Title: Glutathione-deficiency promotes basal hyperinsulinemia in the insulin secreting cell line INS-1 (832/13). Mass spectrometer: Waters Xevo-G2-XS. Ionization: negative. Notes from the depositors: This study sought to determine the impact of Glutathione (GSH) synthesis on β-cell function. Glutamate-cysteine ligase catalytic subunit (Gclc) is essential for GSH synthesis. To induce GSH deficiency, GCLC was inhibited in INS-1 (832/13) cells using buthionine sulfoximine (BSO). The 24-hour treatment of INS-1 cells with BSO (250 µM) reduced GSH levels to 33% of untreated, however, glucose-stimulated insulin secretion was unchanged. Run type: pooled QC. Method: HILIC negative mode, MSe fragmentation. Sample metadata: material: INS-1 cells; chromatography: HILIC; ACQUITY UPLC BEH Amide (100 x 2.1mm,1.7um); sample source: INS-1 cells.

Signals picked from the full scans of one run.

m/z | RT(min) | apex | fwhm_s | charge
424.576 | 6.42 | 7.9e3 | 4 | 2
366.110 | 6.42 | 6.8e3 | 3 | -
333.059 | 6.42 | 5.9e3 | 5 | -
417.127 | 6.42 | 5.5e3 | 4 | -
392.098 | 6.42 | 5.2e3 | 4 | -
495.162 | 6.42 | 4.9e3 | 7 | -
438.296 | 6.42 | 4.8e3 | 9 | -
423.217 | 6.42 | 3.1e3 | 6 | -
403.144 | 6.42 | 2.9e3 | 9 | -
479.201 | 6.42 | 2.7e3 | 5 | -
451.172 | 6.42 | 2.4e3 | 6 | -
412.146 | 6.44 | 2.3e4 | 4 | -
214.070 | 6.44 | 2.0e4 | 8 | 1
162.030 | 6.44 | 6.8e3 | 12 | -
394.145 | 6.44 | 4.4e3 | 8 | 1
178.840 | 6.44 | 2.2e3 | 5 | -
293.099 | 6.45 | 3.1e4 | 5 | -
784.152 | 6.45 | 2.4e4 | 4 | 1
471.267 | 6.45 | 1.6e4 | 5 | 1
462.133 | 6.45 | 1.2e4 | 5 | -
302.066 | 6.45 | 3.6e3 | 5 | -
114.018 | 6.47 | 5.2e4 | 5 | -
448.113 | 6.47 | 4.1e4 | 8 | -
331.014 | 6.47 | 9.8e3 | 6 | -
392.107 | 6.47 | 6.7e3 | 11 | -
508.013 | 6.47 | 4.1e3 | 6 | -
224.067 | 6.47 | 3.6e3 | 6 | -
186.038 | 6.47 | 3.6e3 | 7 | -
486.030 | 6.47 | 3.3e3 | 4 | -
350.047 | 6.47 | 2.8e3 | 4 | -
204.051 | 6.47 | 2.6e3 | 8 | -
136.963 | 6.49 | 3.1e4 | 7 | -
539.112 | 6.49 | 2.4e4 | 4 | -
323.108 | 6.49 | 1.1e4 | 5 | -
191.019 | 6.49 | 8.9e3 | 9 | -
154.012 | 6.49 | 8.4e3 | 8 | -
320.987 | 6.49 | 7.2e3 | 4 | -
784.434 | 6.49 | 6.0e3 | 4 | -
199.071 | 6.49 | 3.8e3 | 4 | -
983.494 | 6.49 | 2.9e3 | 6 | 1
663.034 | 6.49 | 2.5e3 | 6 | -
111.007 | 6.49 | 2.4e3 | 9 | -
685.019 | 6.49 | 2.3e3 | 7 | -
664.117 | 6.51 | 2.6e4 | 4 | -
675.766 | 6.51 | 2.2e4 | 4 | 2
365.122 | 6.51 | 5.5e3 | 5 | -
160.023 | 6.51 | 5.1e3 | 6 | -
447.171 | 6.51 | 4.5e3 | 6 | -
314.965 | 6.52 | 2.0e4 | 5 | -
406.118 | 6.52 | 1.9e4 | 9 | -
449.118 | 6.52 | 1.5e4 | 8 | -
435.174 | 6.52 | 1.2e4 | 5 | -
422.112 | 6.52 | 9.6e3 | 5 | 1
434.144 | 6.52 | 6.7e3 | 6 | -
686.835 | 6.52 | 4.5e3 | 4 | 2
416.147 | 6.52 | 3.4e3 | 5 | -
468.137 | 6.52 | 2.7e3 | 8 | -
130.088 | 6.53 | 4.8e4 | 4 | -
478.203 | 6.55 | 3.1e4 | 4 | -
455.097 | 6.55 | 2.6e4 | 5 | -
358.090 | 6.55 | 8.0e3 | 8 | -
71.013 | 6.55 | 5.2e3 | 11 | -
279.033 | 6.55 | 4.6e3 | 8 | -
327.001 | 6.55 | 3.6e3 | 7 | -
89.023 | 6.55 | 3.0e3 | 7 | -
256.060 | 6.57 | 6.6e4 | 5 | -
302.098 | 6.57 | 2.7e4 | 3 | -
248.973 | 6.57 | 1.3e4 | 110 | -
531.118 | 6.57 | 9.8e3 | 5 | -
506.211 | 6.57 | 7.0e3 | 6 | -
992.480 | 6.57 | 5.6e3 | 3 | 2
840.994 | 6.57 | 3.0e3 | 7 | 3
171.004 | 6.57 | 3.0e3 | 7 | -
384.090 | 6.57 | 2.4e3 | 8 | -
273.039 | 6.59 | 3.4e4 | 3 | -
407.164 | 6.59 | 1.1e4 | 3 | -
550.144 | 6.59 | 6.9e3 | 7 | -
689.817 | 6.59 | 6.8e3 | 4 | 2
247.970 | 6.59 | 6.5e3 | 12 | -
249.966 | 6.59 | 2.8e3 | 9 | -
582.221 | 6.59 | 2.7e3 | 7 | -
159.010 | 6.59 | 2.3e3 | 11 | -
354.993 | 6.60 | 3.9e4 | 3 | -
374.977 | 6.60 | 6.4e3 | 3 | -
502.175 | 6.60 | 6.2e3 | 4 | -
318.130 | 6.60 | 5.7e3 | 4 | -
212.339 | 6.60 | 3.0e3 | 47 | -
595.248 | 6.60 | 2.8e3 | 11 | -
385.093 | 6.60 | 2.5e3 | 3 | -
421.074 | 6.62 | 5.6e3 | 6 | -
382.099 | 6.62 | 5.3e3 | 4 | -
321.130 | 6.64 | 1.7e4 | 3 | -
462.178 | 6.64 | 1.6e4 | 3 | -
346.978 | 6.64 | 3.7e3 | 17 | -
368.117 | 6.64 | 3.4e3 | 5 | -
333.060 | 6.64 | 3.2e3 | 6 | -
316.112 | 6.65 | 1.1e4 | 9 | -
921.465 | 6.65 | 8.2e3 | 4 | -
196.070 | 6.65 | 3.3e3 | 9 | -
78.957 | 6.67 | 1.5e4 | 6 | -
188.961 | 6.67 | 7.0e3 | 5 | -
340.123 | 6.67 | 3.2e3 | 7 | -
274.055 | 6.67 | 3.2e3 | 10 | -
218.067 | 6.69 | 7.1e4 | 5 | -
200.056 | 6.69 | 4.1e4 | 5 | -
128.034 | 6.69 | 3.0e4 | 6 | -
391.136 | 6.69 | 2.3e4 | 5 | -
308.417 | 6.69 | 1.4e4 | 4 | -
102.055 | 6.69 | 6.7e3 | 7 | -
492.195 | 6.69 | 6.2e3 | 5 | -
260.076 | 6.69 | 6.1e3 | 5 | -
246.097 | 6.69 | 5.7e3 | 6 | -
319.134 | 6.69 | 5.6e3 | 6 | -
168.027 | 6.69 | 4.6e3 | 8 | -
387.154 | 6.69 | 4.1e3 | 5 | 1
230.065 | 6.69 | 3.5e3 | 7 | -
266.939 | 6.69 | 2.8e3 | 7 | -
331.082 | 6.69 | 2.6e3 | 4 | -
532.189 | 6.71 | 3.3e4 | 4 | 1
565.091 | 6.71 | 3.8e3 | 7 | -
428.215 | 6.72 | 2.1e4 | 5 | 1
879.388 | 6.72 | 1.7e4 | 4 | 2
296.039 | 6.72 | 3.3e3 | 5 | -
135.970 | 6.72 | 2.4e3 | 37 | -
1144.237 | 6.74 | 3.3e4 | 5 | 3
439.157 | 6.74 | 1.6e4 | 6 | -
405.148 | 6.74 | 1.4e4 | 4 | -
386.033 | 6.74 | 9.7e3 | 4 | -
442.153 | 6.74 | 8.1e3 | 10 | -
423.275 | 6.74 | 6.5e3 | 6 | -
422.272 | 6.74 | 5.7e3 | 5 | -
422.160 | 6.74 | 4.4e3 | 4 | -
346.972 | 6.74 | 3.3e3 | 16 | -
471.180 | 6.74 | 3.2e3 | 4 | -
421.270 | 6.74 | 2.4e3 | 5 | -
396.113 | 6.76 | 1.5e4 | 5 | -
286.061 | 6.76 | 4.1e3 | 21 | -
431.145 | 6.76 | 2.4e3 | 7 | -
320.146 | 6.76 | 2.2e3 | 18 | -
544.188 | 6.77 | 4.4e3 | 4 | -
483.181 | 6.77 | 2.8e3 | 5 | -
407.138 | 6.77 | 2.4e3 | 12 | -
398.127 | 6.79 | 3.3e4 | 8 | 1
304.114 | 6.79 | 1.8e4 | 3 | -
237.870 | 6.79 | 1.1e4 | 8 | -
522.209 | 6.79 | 5.3e3 | 9 | 1
185.051 | 6.79 | 5.0e3 | 8 | -
158.893 | 6.79 | 4.3e3 | 14 | -
349.162 | 6.79 | 3.5e3 | 8 | -
431.993 | 6.79 | 2.7e3 | 5 | -
432.120 | 6.79 | 2.7e3 | 7 | -
363.957 | 6.79 | 2.6e3 | 4 | -
240.870 | 6.81 | 1.8e4 | 8 | -
238.869 | 6.81 | 1.3e4 | 6 | -
234.873 | 6.81 | 1.0e4 | 8 | -
162.893 | 6.81 | 8.3e3 | 7 | -
239.870 | 6.81 | 7.8e3 | 6 | -
242.873 | 6.81 | 7.4e3 | 7 | -
156.895 | 6.81 | 5.6e3 | 12 | -
160.892 | 6.81 | 5.4e3 | 10 | -
238.094 | 6.81 | 5.0e3 | 26 | -
159.891 | 6.81 | 4.9e3 | 8 | -
185.056 | 6.81 | 3.8e3 | 9 | -
283.263 | 6.81 | 3.7e3 | 21 | -
454.113 | 6.81 | 3.6e3 | 3 | -
434.987 | 6.81 | 3.4e3 | 5 | -
161.892 | 6.81 | 3.2e3 | 8 | -
164.895 | 6.81 | 3.0e3 | 8 | -
440.142 | 6.81 | 3.0e3 | 6 | -
407.982 | 6.81 | 2.8e3 | 4 | -
177.881 | 6.81 | 2.3e3 | 7 | -
225.166 | 6.83 | 8.2e3 | 4 | -
236.870 | 6.83 | 6.7e3 | 9 | -
366.122 | 6.84 | 1.4e4 | 6 | 1
232.925 | 6.84 | 1.3e4 | 14 | -
305.136 | 6.84 | 7.3e3 | 16 | -
260.086 | 6.84 | 4.3e3 | 10 | -
335.144 | 6.84 | 3.7e3 | 8 | -
180.065 | 6.84 | 3.5e3 | 28 | -
176.842 | 6.84 | 2.4e3 | 25 | -
233.923 | 6.84 | 2.2e3 | 10 | -
280.105 | 6.86 | 3.0e4 | 15 | -
421.075 | 6.86 | 2.1e4 | 5 | -
436.229 | 6.86 | 1.2e4 | 5 | -
219.060 | 6.86 | 6.6e3 | 4 | -
291.117 | 6.86 | 2.3e3 | 6 | -
633.320 | 6.88 | 1.5e4 | 4 | 1
204.050 | 6.88 | 1.3e4 | 6 | 1
558.064 | 6.88 | 1.1e4 | 4 | -
186.039 | 6.88 | 1.0e4 | 12 | -
478.186 | 6.88 | 9.7e3 | 6 | -
359.123 | 6.88 | 5.1e3 | 6 | -
310.099 | 6.88 | 3.3e3 | 7 | -
288.073 | 6.88 | 3.1e3 | 7 | -
306.084 | 6.90 | 3.7e4 | 9 | -
469.163 | 6.90 | 2.0e4 | 5 | 1
448.169 | 6.90 | 1.0e4 | 5 | -
508.143 | 6.90 | 9.4e3 | 4 | 1
458.225 | 6.90 | 8.1e3 | 5 | 1
424.031 | 6.90 | 4.6e3 | 4 | -
239.090 | 6.90 | 2.6e3 | 6 | -
274.058 | 6.90 | 2.5e3 | 11 | -
326.124 | 6.90 | 2.3e3 | 22 | -
76.968 | 6.91 | 6.6e3 | 30 | -
154.061 | 6.91 | 6.6e3 | 18 | -
203.102 | 6.91 | 6.2e3 | 18 | -
173.957 | 6.91 | 5.6e3 | 15 | -
864.417 | 6.91 | 5.4e3 | 3 | -
118.048 | 6.91 | 5.4e3 | 13 | -
174.953 | 6.91 | 4.8e3 | 7 | -
567.197 | 6.91 | 4.3e3 | 15 | -
119.016 | 6.91 | 4.3e3 | 30 | -
322.067 | 6.91 | 4.0e3 | 13 | -
540.190 | 6.91 | 3.8e3 | 6 | -
116.069 | 6.91 | 3.8e3 | 16 | -
221.031 | 6.91 | 3.7e3 | 8 | -
178.840 | 6.91 | 3.4e3 | 22 | -
178.983 | 6.91 | 3.4e3 | 16 | -
364.106 | 6.91 | 3.0e3 | 6 | -
449.160 | 6.91 | 2.9e3 | 20 | -
365.079 | 6.91 | 2.7e3 | 5 | -
431.150 | 6.91 | 2.7e3 | 9 | -
189.088 | 6.91 | 2.4e3 | 12 | -
166.981 | 6.91 | 2.3e3 | 14 | -
363.110 | 6.91 | 2.3e3 | 15 | -
172.957 | 6.93 | 5.7e4 | 15 | -
154.946 | 6.93 | 3.1e4 | 15 | -
196.993 | 6.93 | 2.1e4 | 15 | 1
94.979 | 6.93 | 1.9e4 | 31 | -
391.145 | 6.93 | 1.3e4 | 4 | -
429.057 | 6.93 | 1.1e4 | 4 | -
229.082 | 6.93 | 8.3e3 | 6 | -
371.104 | 6.93 | 4.3e3 | 14 | 1
635.328 | 6.93 | 3.9e3 | 5 | -
256.962 | 6.93 | 3.2e3 | 12 | -
181.024 | 6.93 | 2.6e3 | 26 | -
171.005 | 6.95 | 1.3e4 | 5 | -
292.891 | 6.95 | 3.3e3 | 15 | -
1198.924 | 6.95 | 3.3e3 | 6 | -
208.935 | 6.95 | 3.0e3 | 14 | -
1199.257 | 6.95 | 2.5e3 | 4 | -
477.190 | 6.96 | 3.6e4 | 3 | -
334.124 | 6.96 | 2.8e4 | 3 | -
220.064 | 6.96 | 1.4e4 | 6 | -
396.144 | 6.96 | 1.2e4 | 4 | -
476.193 | 6.96 | 7.1e3 | 9 | -
197.567 | 6.96 | 6.7e3 | 3 | -
120.011 | 6.96 | 6.1e3 | 4 | -
292.066 | 6.96 | 6.0e3 | 8 | -
194.057 | 6.96 | 2.3e3 | 4 | -
492.027 | 6.98 | 3.6e4 | 4 | -
493.027 | 6.98 | 2.1e4 | 4 | -
387.049 | 6.98 | 2.0e4 | 10 | -
435.123 | 6.98 | 8.9e3 | 6 | -
191.017 | 6.98 | 7.1e3 | 4 | -
1074.002 | 6.98 | 2.5e3 | 5 | -
760.071 | 7.00 | 4.0e4 | 4 | -
252.914 | 7.00 | 2.8e4 | 4 | -
156.926 | 7.00 | 2.5e4 | 5 | -
175.936 | 7.00 | 1.4e4 | 5 | -
408.010 | 7.00 | 9.6e3 | 4 | -
632.206 | 7.00 | 5.7e3 | 5 | -
134.046 | 7.00 | 5.1e3 | 18 | -
661.091 | 7.02 | 6.8e4 | 4 | 1
79.956 | 7.02 | 6.4e4 | 4 | -
564.125 | 7.02 | 2.0e4 | 6 | -
176.930 | 7.02 | 1.7e4 | 7 | -
97.958 | 7.02 | 1.4e4 | 5 | -
565.120 | 7.02 | 1.0e4 | 4 | 1
168.042 | 7.02 | 8.4e3 | 6 | -
130.088 | 7.03 | 5.0e4 | 4 | -
303.032 | 7.04 | 4.6e4 | 5 | 2
726.024 | 7.04 | 4.2e4 | 4 | -
494.046 | 7.04 | 3.7e4 | 4 | -
485.111 | 7.04 | 1.6e4 | 4 | -
748.008 | 7.04 | 1.1e4 | 4 | -
296.914 | 7.04 | 4.2e3 | 6 | -
607.337 | 7.06 | 5.1e4 | 5 | -
384.985 | 7.06 | 4.4e4 | 4 | -
710.052 | 7.06 | 2.5e4 | 5 | 1
202.071 | 7.06 | 2.0e4 | 5 | -
635.066 | 7.06 | 9.7e3 | 8 | -
617.056 | 7.06 | 9.5e3 | 5 | -
762.032 | 7.06 | 8.0e3 | 3 | -
666.043 | 7.06 | 6.9e3 | 5 | -
644.031 | 7.06 | 5.9e3 | 6 | -
333.058 | 7.08 | 3.0e4 | 5 | -
837.406 | 7.08 | 1.1e4 | 4 | 2
867.955 | 7.08 | 5.0e3 | 5 | 1
173.090 | 7.08 | 3.5e3 | 9 | -
158.924 | 7.10 | 4.2e4 | 3 | -
707.033 | 7.10 | 4.2e4 | 3 | -
481.966 | 7.10 | 1.5e4 | 5 | -
345.009 | 7.10 | 9.9e3 | 4 | -
293.135 | 7.10 | 9.0e3 | 6 | -
460.998 | 7.10 | 7.7e3 | 4 | -
156.011 | 7.10 | 5.0e3 | 83 | -
323.355 | 7.11 | 2.9e4 | 3 | -
129.018 | 7.11 | 2.9e4 | 4 | -
522.980 | 7.11 | 2.2e4 | 3 | -
584.265 | 7.11 | 1.7e4 | 4 | 2
526.107 | 7.11 | 1.2e4 | 8 | -
537.098 | 7.11 | 9.8e3 | 4 | -
111.008 | 7.11 | 8.9e3 | 4 | -
834.085 | 7.11 | 8.6e3 | 4 | -
85.028 | 7.11 | 6.7e3 | 4 | -
210.999 | 7.11 | 4.6e3 | 5 | -
309.854 | 7.11 | 3.1e3 | 4 | -
440.128 | 7.11 | 2.8e3 | 8 | -
306.855 | 7.11 | 2.5e3 | 4 | -
119.014 | 7.11 | 2.2e3 | 19 | -
308.098 | 7.13 | 6.1e4 | 4 | 1
1169.547 | 7.13 | 4.5e4 | 4 | 1
563.123 | 7.13 | 3.1e4 | 4 | -
365.120 | 7.13 | 2.4e4 | 5 | -
237.090 | 7.13 | 2.3e4 | 4 | -
487.099 | 7.13 | 2.1e4 | 4 | -
133.012 | 7.13 | 2.0e4 | 4 | -
132.029 | 7.13 | 1.8e4 | 4 | -
395.130 | 7.13 | 1.3e4 | 5 | -
316.084 | 7.13 | 1.0e4 | 4 | -
146.045 | 7.13 | 8.7e3 | 4 | -
377.065 | 7.13 | 8.7e3 | 3 | -
307.115 | 7.13 | 8.3e3 | 3 | -
434.140 | 7.13 | 8.2e3 | 5 | -
115.001 | 7.13 | 7.4e3 | 5 | -
186.039 | 7.13 | 7.2e3 | 4 | -
409.146 | 7.13 | 6.5e3 | 5 | -
650.312 | 7.13 | 4.2e3 | 7 | 2
445.158 | 7.13 | 3.3e3 | 6 | -
304.034 | 7.13 | 2.7e3 | 6 | -
215.072 | 7.13 | 2.5e3 | 6 | -
585.074 | 7.15 | 4.0e4 | 4 | 1
154.026 | 7.15 | 3.4e4 | 3 | -
619.069 | 7.15 | 3.1e4 | 4 | -
138.978 | 7.15 | 6.8e3 | 21 | -
329.006 | 7.15 | 4.5e3 | 10 | -
449.139 | 7.15 | 2.6e3 | 12 | -
232.925 | 7.16 | 2.0e4 | 4 | -
602.318 | 7.16 | 1.3e4 | 3 | -
299.651 | 7.16 | 1.2e4 | 5 | -
622.294 | 7.16 | 6.2e3 | 4 | 1
522.598 | 7.16 | 5.1e3 | 3 | -
290.089 | 7.18 | 6.3e4 | 3 | -
240.895 | 7.18 | 5.9e4 | 11 | -
280.849 | 7.18 | 5.5e4 | 5 | -
509.988 | 7.18 | 4.1e4 | 3 | -
527.906 | 7.18 | 4.0e4 | 3 | -
198.917 | 7.18 | 3.1e4 | 7 | -
370.053 | 7.18 | 2.9e4 | 3 | 1
177.176 | 7.18 | 2.9e4 | 3 | -
216.928 | 7.18 | 2.4e4 | 8 | -
239.898 | 7.18 | 2.3e4 | 9 | -
474.812 | 7.18 | 1.8e4 | 4 | -
220.882 | 7.18 | 1.8e4 | 8 | -
554.780 | 7.18 | 1.5e4 | 4 | -
634.748 | 7.18 | 1.5e4 | 4 | -
376.837 | 7.18 | 1.4e4 | 6 | -
418.883 | 7.18 | 1.2e4 | 5 | -
426.817 | 7.18 | 9.7e3 | 4 | -
505.989 | 7.18 | 8.5e3 | 6 | 1
480.979 | 7.18 | 7.2e3 | 5 | -
358.827 | 7.18 | 6.8e3 | 4 | -
340.907 | 7.18 | 5.7e3 | 3 | -
80.962 | 7.18 | 5.3e3 | 7 | -
456.802 | 7.18 | 4.9e3 | 4 | -
386.832 | 7.18 | 4.3e3 | 4 | -
362.953 | 7.18 | 4.0e3 | 5 | -
322.892 | 7.18 | 2.9e3 | 8 | -
556.051 | 7.18 | 2.8e3 | 7 | -
160.928 | 7.18 | 2.7e3 | 5 | -
353.919 | 7.18 | 2.3e3 | 5 | -
210.027 | 7.20 | 6.1e4 | 4 | -
347.033 | 7.20 | 5.8e4 | 6 | -
112.050 | 7.20 | 2.1e4 | 3 | -
192.018 | 7.20 | 2.0e4 | 4 | -
367.972 | 7.20 | 1.8e4 | 4 | -
329.987 | 7.20 | 1.7e4 | 4 | -
447.936 | 7.20 | 1.2e4 | 4 | -
218.890 | 7.20 | 1.0e4 | 7 | -
156.935 | 7.20 | 1.0e4 | 9 | -
273.069 | 7.20 | 4.8e3 | 8 | -
175.946 | 7.20 | 3.5e3 | 18 | -
542.924 | 7.20 | 3.2e3 | 10 | -
320.908 | 7.20 | 3.1e3 | 7 | -
349.030 | 7.20 | 2.8e3 | 9 | -
1117.558 | 7.20 | 2.5e3 | 5 | -
1117.219 | 7.20 | 2.5e3 | 5 | -
188.055 | 7.22 | 2.6e4 | 4 | -
445.054 | 7.22 | 2.4e4 | 3 | -
394.846 | 7.22 | 1.3e4 | 8 | 1
415.990 | 7.22 | 1.1e4 | 7 | 1
436.806 | 7.22 | 7.8e3 | 9 | -
170.044 | 7.22 | 7.7e3 | 7 | -
497.166 | 7.22 | 6.2e3 | 6 | 1
285.016 | 7.22 | 5.0e3 | 9 | -
381.983 | 7.22 | 4.6e3 | 6 | -
297.869 | 7.22 | 4.1e3 | 8 | -
398.884 | 7.22 | 3.4e3 | 9 | -
144.065 | 7.22 | 2.9e3 | 4 | -
